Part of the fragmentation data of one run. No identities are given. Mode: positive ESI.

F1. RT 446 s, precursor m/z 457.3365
151.096   0.21
202.951   0.19
213.198   0.20
261.877   0.30
330.882   0.27
368.273   0.19
380.355   0.19
439.389   0.28
455.333   0.39
457.330   1.00

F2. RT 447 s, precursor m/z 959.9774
373.263   0.23
421.229   0.20
432.332   0.20
491.179   0.34
689.436   0.22
755.462   0.22
938.529   0.26
944.624   0.23
945.822   0.24
959.963   1.00

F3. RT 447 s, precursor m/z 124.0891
123.097   0.18
123.970   0.07
124.034   0.11
124.088   1.00

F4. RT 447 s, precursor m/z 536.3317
89.063   0.34
185.128   0.25
204.092   0.50
210.116   0.27
309.282   0.27
358.168   0.30
366.179   0.23
389.848   0.37
419.245   0.28
534.407   1.00

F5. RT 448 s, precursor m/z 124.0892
88.954   0.09
124.086   1.00

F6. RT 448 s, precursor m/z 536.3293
89.062   0.78
133.084   0.78
160.058   0.80
309.285   0.80
310.286   0.80
347.128   0.94
368.239   0.74
521.523   0.74
533.394   0.93
534.401   1.00

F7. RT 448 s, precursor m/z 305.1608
94.072   1.00
109.105   0.57
182.155   0.38
206.031   0.19
217.037   0.44
225.148   0.46
256.091   0.70
271.917   0.54
303.178   0.59

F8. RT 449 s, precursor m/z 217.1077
123.120   0.19
136.913   0.19
205.128   0.22
217.107   1.00

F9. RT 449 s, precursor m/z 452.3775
197.080   0.01
205.048   0.01
245.147   0.01
283.016   0.01
301.212   0.01
396.248   0.01
415.335   0.02
442.336   0.01
444.345   0.01
452.372   1.00

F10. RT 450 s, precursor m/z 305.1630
137.133   1.00
179.017   0.79
188.160   0.22
194.117   0.51
263.083   0.67
275.176   0.96
303.160   0.34

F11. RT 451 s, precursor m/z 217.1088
174.975   0.87
177.109   1.00
198.026   0.57

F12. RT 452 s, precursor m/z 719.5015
117.091   0.08
312.292   0.09
518.163   0.08
581.726   0.08
716.461   1.00
716.969   0.61
717.475   0.60
717.589   0.10
717.759   0.09
717.956   0.22

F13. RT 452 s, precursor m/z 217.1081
194.965   0.04
200.925   0.05
217.106   1.00

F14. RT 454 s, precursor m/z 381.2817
156.897   0.11
164.917   0.07
181.154   0.08
217.196   0.07
252.910   0.21
254.879   0.07
350.131   0.05
379.323   0.10
381.276   1.00

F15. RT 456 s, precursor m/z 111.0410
79.017   0.40
88.001   0.45
88.025   1.00
97.028   1.00
100.011   0.51
101.052   0.09

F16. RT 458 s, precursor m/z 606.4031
97.105   0.59
111.119   0.37
121.099   0.54
133.087   0.54
357.207   0.35
430.152   0.49
560.315   0.35
603.391   0.49
603.918   1.00
604.404   0.66

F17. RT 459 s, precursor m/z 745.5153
100.083   0.05
304.839   0.06
309.286   0.05
326.923   0.05
463.243   0.04
733.193   0.05
733.857   0.04
734.686   0.05
743.073   0.04
745.511   1.00

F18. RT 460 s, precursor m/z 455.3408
291.094   0.11
300.884   0.09
322.310   0.26
322.886   0.09
323.317   0.18
386.865   0.08
424.823   0.10
453.269   0.09
453.308   0.16
455.337   1.00

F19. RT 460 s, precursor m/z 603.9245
207.099   0.39
311.288   0.38
359.839   0.39
365.341   0.32
418.313   0.28
472.803   0.36
495.211   0.31
558.769   0.41
595.398   0.55
602.368   1.00

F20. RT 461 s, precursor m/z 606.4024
127.115   0.50
133.087   0.43
305.172   0.45
428.876   0.70
435.245   0.43
477.310   0.36
514.833   0.51
584.916   0.43
604.321   0.48
606.403   1.00

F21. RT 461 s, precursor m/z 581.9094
89.057   0.65
177.108   0.61
262.135   0.61
290.166   0.63
428.234   0.95
465.258   0.72
492.442   0.73
556.784   0.72
579.929   0.90
580.364   1.00

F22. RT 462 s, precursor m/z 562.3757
133.055   0.84
309.277   0.98
343.168   1.00
408.814   0.93
510.307   1.00
532.852   0.80
542.222   0.80
559.127   0.85
559.394   0.93
559.836   0.95

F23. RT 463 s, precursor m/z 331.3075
100.059   0.17
117.081   0.26
234.831   0.33
303.090   0.17
313.293   0.74
329.237   0.20
331.303   1.00

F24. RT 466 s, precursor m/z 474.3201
177.139   0.12
211.010   0.15
238.118   0.11
243.128   0.13
281.875   0.15
341.272   0.13
351.204   0.13
397.324   0.16
472.765   0.11
474.316   1.00

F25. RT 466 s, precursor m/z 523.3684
211.092   0.78
232.929   0.64
257.255   0.54
277.177   0.72
298.140   0.59
346.699   0.70
352.228   1.00
488.900   0.94
491.248   0.80
507.997   0.60

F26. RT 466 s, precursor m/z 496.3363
91.054   0.29
226.114   0.28
241.271   0.30
283.179   0.24
301.023   0.23
313.273   0.23
369.234   0.22
459.367   0.23
478.813   0.21
496.332   1.00

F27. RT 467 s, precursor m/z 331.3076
107.054   0.17
192.068   0.13
244.101   0.27
306.730   0.19
314.290   0.16
331.305   1.00

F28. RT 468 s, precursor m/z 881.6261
134.093   0.06
212.129   0.03
230.113   0.04
415.322   0.03
422.359   0.04
427.266   0.05
435.053   0.04
863.937   0.05
878.602   0.08
881.616   1.00

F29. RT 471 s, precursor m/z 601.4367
180.891   0.05
365.810   0.07
425.333   0.05
480.861   0.05
555.717   0.05
556.022   0.10
557.757   0.04
562.727   0.04
584.700   0.05
601.429   1.00

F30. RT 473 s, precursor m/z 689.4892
221.137   0.06
436.320   0.06
443.295   0.07
578.638   0.07
685.381   0.06
685.758   0.06
686.096   0.06
686.430   0.07
687.468   0.42
689.480   1.00

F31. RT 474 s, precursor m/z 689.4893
309.280   0.08
311.289   0.07
420.315   0.07
488.308   0.08
663.405   0.10
685.769   0.07
686.091   0.23
686.481   0.07
687.470   0.69
689.479   1.00

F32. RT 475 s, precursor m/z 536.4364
147.092   0.13
311.291   0.24
311.338   0.11
345.150   0.16
407.861   0.23
439.806   0.21
516.909   0.22
520.795   0.16
533.335   0.16
536.431   1.00

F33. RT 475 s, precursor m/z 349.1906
297.245   0.48
331.296   1.00

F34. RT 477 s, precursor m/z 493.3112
265.163   0.68
272.193   1.00
283.178   0.72
311.295   0.99
355.296   0.72
364.828   0.60
382.844   0.78
422.851   0.68
448.853   0.57
473.212   0.55

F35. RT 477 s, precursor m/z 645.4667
210.127   0.38
335.195   0.40
386.366   0.37
424.263   0.37
534.328   0.37
612.060   0.38
617.381   0.37
642.065   0.43
643.435   0.61
645.461   1.00

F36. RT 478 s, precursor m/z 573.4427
327.199   0.53
392.859   0.51
442.795   0.50
483.291   0.50
513.387   0.52
520.794   0.50
537.505   0.67
539.488   0.68
565.966   0.65
571.420   1.00

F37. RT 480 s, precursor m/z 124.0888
123.093   0.11
124.037   0.05
124.088   1.00

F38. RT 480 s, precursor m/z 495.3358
165.098   0.34
300.794   0.23
363.214   0.23
398.793   0.19
401.869   0.24
402.855   0.31
458.826   0.18
471.091   0.21
479.333   0.17
493.354   1.00

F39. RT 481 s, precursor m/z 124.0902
123.087   0.08
124.037   0.22
124.088   1.00

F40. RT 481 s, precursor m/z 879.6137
310.284   0.06
382.274   0.04
496.280   0.05
593.365   0.05
661.968   0.06
678.714   0.04
779.526   0.05
780.544   0.06
877.583   0.11
879.602   1.00

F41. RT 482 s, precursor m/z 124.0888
123.059   0.06
124.037   0.04
124.087   1.00
124.239   0.01

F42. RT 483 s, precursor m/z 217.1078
89.058   0.38
184.027   0.13
217.104   1.00

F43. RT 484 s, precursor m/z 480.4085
223.101   0.04
288.981   0.06
418.807   0.04
451.784   0.04
459.798   0.05
465.773   0.05
473.872   0.03
480.404   1.00

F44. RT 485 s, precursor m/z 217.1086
80.952   0.13
102.945   0.17
134.064   0.09
191.078   0.15
203.095   0.17
217.105   1.00

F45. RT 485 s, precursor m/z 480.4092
184.893   0.95
203.051   0.71
223.150   0.58
286.280   0.49
306.863   0.88
330.167   0.99
378.408   0.73
389.305   1.00
443.766   0.39
463.348   0.66

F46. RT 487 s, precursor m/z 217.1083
153.939   0.14
217.105   1.00

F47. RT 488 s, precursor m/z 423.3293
157.136   0.08
222.907   0.09
224.904   0.04
281.905   0.08
282.283   0.07
342.842   0.10
360.850   0.04
361.848   0.05
423.324   1.00

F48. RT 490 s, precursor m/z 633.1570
211.245   0.05
254.301   0.05
265.164   0.05
439.339   0.05
491.330   0.05
616.813   0.06
631.325   0.06
631.406   0.05
631.474   0.17
633.152   1.00

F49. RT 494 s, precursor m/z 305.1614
80.949   0.09
187.991   0.07
199.166   0.05
218.943   0.07
223.864   0.05
251.089   0.06
270.883   0.05
281.900   0.05
285.287   0.05
305.158   1.00

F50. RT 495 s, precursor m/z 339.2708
167.040   0.05
280.923   0.05
321.227   0.03
337.100   0.04
339.267   1.00

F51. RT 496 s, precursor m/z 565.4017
83.087   0.50
131.073   0.44
133.086   0.52
166.091   0.44
341.343   0.49
377.218   1.00
421.240   0.55
533.895   0.42
562.857   0.43
563.392   0.46

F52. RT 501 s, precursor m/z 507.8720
133.086   0.76
134.096   0.49
153.173   0.43
177.110   0.47
374.209   0.44
421.236   0.37
465.274   0.37
487.325   0.41
490.807   0.47
499.364   1.00

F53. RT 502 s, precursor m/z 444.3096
107.066   0.05
133.085   0.06
207.056   0.03
211.229   0.04
284.817   0.03
306.899   0.04
307.172   0.04
327.197   0.04
442.329   0.03
444.306   1.00

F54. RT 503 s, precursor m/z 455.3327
133.090   1.00
151.096   0.29
177.113   0.50
178.119   0.29
180.993   0.35
188.102   0.35
210.114   0.25
254.142   0.33
360.333   0.25
371.192   0.27

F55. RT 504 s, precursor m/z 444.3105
184.888   0.06
300.891   0.06
306.889   0.04
324.981   0.06
328.264   0.08
331.289   0.05
333.181   0.05
401.349   0.07
423.782   0.04
444.306   1.00

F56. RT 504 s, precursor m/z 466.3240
199.092   0.07
245.146   0.05
303.195   0.07
358.792   0.08
385.363   0.09
400.810   0.06
404.319   0.08
423.322   0.06
440.860   0.07
466.321   1.00

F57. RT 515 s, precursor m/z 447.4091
90.064   0.37
139.145   0.26
177.113   0.19
445.302   0.48
447.408   1.00

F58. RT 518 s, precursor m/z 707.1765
190.164   0.25
369.790   0.33
524.776   0.31
557.754   0.24
598.787   0.28
642.694   0.40
668.389   0.27
704.518   0.24
705.597   0.72
707.177   1.00

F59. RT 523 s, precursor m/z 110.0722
108.518   0.49
110.069   1.00

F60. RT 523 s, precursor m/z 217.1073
80.949   0.08
217.107   1.00

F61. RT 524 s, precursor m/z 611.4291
107.967   0.88
175.137   0.89
301.214   0.74
344.816   0.83
482.754   0.84
522.760   0.70
562.361   0.89
575.461   0.83
608.450   1.00
608.708   0.96

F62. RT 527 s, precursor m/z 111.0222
89.006   1.00
93.045   0.84
106.015   0.96
109.016   0.23

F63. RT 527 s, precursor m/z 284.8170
80.948   0.64
133.084   0.27
227.978   0.66
238.934   0.72
240.924   0.41
243.925   1.00
261.890   0.42
283.281   0.61

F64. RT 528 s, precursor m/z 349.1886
235.113   0.07
276.912   0.05
310.862   0.07
347.204   0.12
349.184   1.00

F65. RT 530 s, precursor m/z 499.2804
162.930   0.69
190.899   0.55
247.150   0.70
249.991   0.62
300.885   0.55
360.870   0.81
362.845   0.46
368.874   0.53
436.864   1.00
497.391   1.00

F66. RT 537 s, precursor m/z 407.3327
135.000   0.07
222.909   0.02
241.889   0.06
306.316   0.02
336.974   0.07
344.809   0.07
361.843   0.06
362.788   0.08
405.330   0.13
407.327   1.00

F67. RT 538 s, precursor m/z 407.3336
184.890   0.09
278.907   0.16
363.817   0.09
402.709   0.06
405.327   0.07
407.329   1.00

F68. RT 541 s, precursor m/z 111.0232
93.266   0.19
99.511   0.86
100.512   1.00

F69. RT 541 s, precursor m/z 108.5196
99.506   1.00

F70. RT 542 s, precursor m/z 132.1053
86.096   1.00
116.981   0.30

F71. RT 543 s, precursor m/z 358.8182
116.971   0.62
150.138   0.82
184.895   1.00
190.901   0.84
208.910   0.50
242.924   0.53
321.861   0.67
341.301   0.59
356.948   0.47
357.261   0.64

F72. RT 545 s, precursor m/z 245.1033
163.083   1.00
176.077   0.17

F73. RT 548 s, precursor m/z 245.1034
124.086   0.26
175.960   0.25
200.037   0.27
227.195   0.33
245.099   1.00

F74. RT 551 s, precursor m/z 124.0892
123.093   0.13
123.965   0.02
124.038   0.02
124.087   1.00
124.135   0.01

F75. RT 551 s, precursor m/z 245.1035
178.900   0.17
190.078   0.22
245.100   1.00

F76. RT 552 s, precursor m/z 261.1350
134.997   0.92
183.094   0.81
216.026   1.00
229.736   0.19

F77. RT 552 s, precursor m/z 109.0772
108.080   0.24
109.076   1.00

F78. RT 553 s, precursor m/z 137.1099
82.332   0.26
109.073   1.00

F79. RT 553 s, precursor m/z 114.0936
114.065   0.45
114.091   1.00

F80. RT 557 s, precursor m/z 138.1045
137.076   0.33
137.108   0.38
138.053   0.23
138.103   1.00
138.130   0.23

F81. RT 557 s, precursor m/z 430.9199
158.966   0.77
170.034   0.34
176.067   0.33
200.957   0.26
226.947   1.00
237.105   0.23
293.014   0.23
300.884   0.56
340.880   0.24
429.318   0.31

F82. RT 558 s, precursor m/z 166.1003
123.090   0.39
124.089   0.46
125.077   0.03
166.097   1.00

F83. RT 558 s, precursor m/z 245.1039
158.247   1.00

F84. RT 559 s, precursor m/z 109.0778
107.967   0.32
109.075   1.00

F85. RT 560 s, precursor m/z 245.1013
124.093   0.28
186.128   0.32
203.959   0.08
245.101   1.00

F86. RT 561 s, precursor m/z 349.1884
179.887   0.16
347.164   0.08
349.183   1.00

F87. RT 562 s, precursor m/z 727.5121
173.154   0.05
214.146   0.04
231.189   0.06
420.837   0.05
582.362   0.05
605.653   0.05
725.034   0.07
725.529   0.11
725.834   0.08
727.510   1.00

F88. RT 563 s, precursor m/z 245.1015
124.087   0.37
204.249   0.15
243.121   0.24
245.098   1.00

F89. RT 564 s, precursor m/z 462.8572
90.977   0.22
157.087   0.35
158.965   0.40
158.985   0.42
226.949   1.00
247.063   0.20
294.932   0.23
325.032   0.29
347.857   0.23
461.287   0.26

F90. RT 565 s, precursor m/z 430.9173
90.978   0.30
91.984   0.18
158.966   0.22
226.953   1.00
281.954   0.17
294.943   0.16
300.883   0.18
304.861   0.18
368.885   0.26
374.208   0.24

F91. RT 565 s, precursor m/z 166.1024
149.072   0.91
149.086   1.00

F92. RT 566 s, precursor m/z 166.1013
124.090   0.25
125.083   1.00
154.959   0.05
166.098   0.60

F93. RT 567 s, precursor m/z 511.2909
142.937   1.00
216.923   0.17
258.816   0.17
280.901   0.20
376.819   0.17
469.376   0.21
470.399   0.17
492.434   0.19
509.429   0.19
511.286   0.29

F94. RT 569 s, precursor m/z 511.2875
142.938   1.00
160.951   0.27
174.932   0.39
223.908   0.33
322.874   0.23
398.866   0.34
422.870   0.32
443.697   0.27
469.374   0.29
470.378   0.41

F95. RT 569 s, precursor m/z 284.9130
88.075   0.29
148.938   0.26
216.916   0.31
218.933   0.21
222.907   0.24
240.919   1.00

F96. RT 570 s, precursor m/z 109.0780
107.022   0.28
109.075   1.00

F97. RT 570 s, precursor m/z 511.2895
106.948   0.18
142.939   1.00
160.949   0.16
329.179   0.17
340.960   0.19
363.824   0.21
420.803   0.33
444.978   0.17
508.947   0.20
511.287   0.18

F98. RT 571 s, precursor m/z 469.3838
136.076   0.13
287.177   0.28
312.042   0.10
319.866   0.10
324.826   0.10
362.824   0.10
398.931   0.14
422.791   0.12
425.732   0.09
469.377   1.00

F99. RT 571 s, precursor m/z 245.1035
107.971   0.25
176.937   0.34
179.017   0.29
186.116   0.29
216.174   0.28
245.101   1.00

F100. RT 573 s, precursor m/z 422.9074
216.921   0.19
217.109   0.20
240.923   1.00
286.137   0.18
288.071   0.21
295.091   0.15
300.914   0.17
308.912   0.22
354.974   0.20
376.896   0.44

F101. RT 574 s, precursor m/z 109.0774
109.077   1.00
109.146   0.02

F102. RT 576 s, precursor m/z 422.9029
222.909   0.43
226.946   0.41
240.923   1.00
308.972   0.48
309.907   0.44
310.903   0.42
354.891   0.37
355.156   0.52
378.879   0.35
398.185   0.35

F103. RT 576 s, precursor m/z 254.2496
212.238   0.44
239.145   0.23
254.250   1.00

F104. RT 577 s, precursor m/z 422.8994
153.042   0.55
184.890   0.38
222.907   0.53
240.923   1.00
241.922   0.30
242.903   0.30
254.987   0.43
301.882   0.32
308.907   0.40
378.896   0.52

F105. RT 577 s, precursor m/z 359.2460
132.987   0.51
190.902   1.00
308.153   0.08
315.177   0.48
357.264   0.77

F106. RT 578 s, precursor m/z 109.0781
108.080   0.08
109.077   1.00
109.124   0.10

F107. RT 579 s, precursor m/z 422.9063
158.971   0.27
216.965   0.26
222.917   0.34
228.962   0.34
240.920   0.73
308.907   1.00
360.872   0.28
376.881   0.32
378.856   0.40
421.201   0.28

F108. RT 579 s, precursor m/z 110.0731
93.045   0.44
110.076   1.00

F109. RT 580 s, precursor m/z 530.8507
158.962   0.38
226.948   1.00
252.872   0.22
262.903   0.35
294.932   0.30
345.813   0.26
362.959   0.23
393.124   0.23
466.862   0.27
470.944   0.31

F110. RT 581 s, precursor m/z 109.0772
108.054   0.32
108.083   0.34
109.081   1.00

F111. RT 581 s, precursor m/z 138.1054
98.077   1.00

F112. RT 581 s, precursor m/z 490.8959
80.946   0.33
162.055   0.34
240.918   1.00
284.902   0.34
290.883   0.46
323.876   0.41
380.823   0.39
400.845   0.61
444.888   0.68
488.376   0.43

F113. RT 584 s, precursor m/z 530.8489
90.995   0.72
158.966   1.00
226.952   0.78
252.887   0.68
294.939   0.53
312.880   0.56
360.823   0.68
401.068   0.86
416.373   0.58
528.322   0.62

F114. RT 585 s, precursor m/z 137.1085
110.069   0.27
137.108   1.00

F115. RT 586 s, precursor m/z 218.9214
82.944   0.74
136.155   0.68
217.103   1.00

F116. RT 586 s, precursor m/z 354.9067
90.980   0.30
120.053   0.37
184.894   0.34
216.932   0.36
218.923   0.35
240.915   1.00
284.932   0.29
286.982   0.30
310.875   0.27
338.863   0.25

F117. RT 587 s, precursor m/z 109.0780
99.799   0.23
109.078   1.00

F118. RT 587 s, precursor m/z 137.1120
114.054   0.19
119.961   1.00

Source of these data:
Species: Homo sapiens
Acquired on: maXis
Study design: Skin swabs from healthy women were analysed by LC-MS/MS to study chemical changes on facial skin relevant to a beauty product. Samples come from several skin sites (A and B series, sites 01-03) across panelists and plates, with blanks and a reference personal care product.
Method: C18 reverse phase, ESI positive, maXis
Material: facial skin swab
Extract: ethanol-water 1:1
Clinical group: healthy
Dataset: Shiseido skin samples
Accession: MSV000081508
